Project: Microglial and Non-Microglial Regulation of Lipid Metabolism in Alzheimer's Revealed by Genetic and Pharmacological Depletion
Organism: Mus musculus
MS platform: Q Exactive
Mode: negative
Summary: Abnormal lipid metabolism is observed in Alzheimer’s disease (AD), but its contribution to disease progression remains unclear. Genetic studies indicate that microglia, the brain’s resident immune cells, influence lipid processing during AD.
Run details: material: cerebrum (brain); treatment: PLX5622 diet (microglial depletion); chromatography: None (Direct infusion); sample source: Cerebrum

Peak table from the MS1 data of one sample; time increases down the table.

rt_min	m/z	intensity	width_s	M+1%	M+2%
3.84	784.483	1.6e4	4	-	-
3.85	812.538	2.7e4	8	-	-
3.85	678.906	2.2e4	5	-	-
3.85	920.330	2.0e4	7	-	-
3.85	629.489	1.8e4	9	-	-
3.85	797.563	1.7e4	4	-	-
3.86	981.512	1.6e4	4	-	-
3.86	892.616	2.9e4	17	-	-
3.86	945.414	1.9e4	5	-	-
3.90	728.902	1.7e4	3	-	-
3.92	684.472	2.1e4	5	-	-
3.92	660.539	2.1e4	10	-	-
3.92	691.944	1.9e4	6	-	-
3.92	735.477	1.8e4	5	-	-
3.93	840.932	1.7e4	4	-	-
3.93	761.949	1.5e4	2	-	-
3.93	725.370	1.4e4	4	-	-
3.95	869.564	2.6e4	30	-	-
3.95	576.446	1.6e4	3	-	-
3.97	861.546	1.6e4	7	-	-
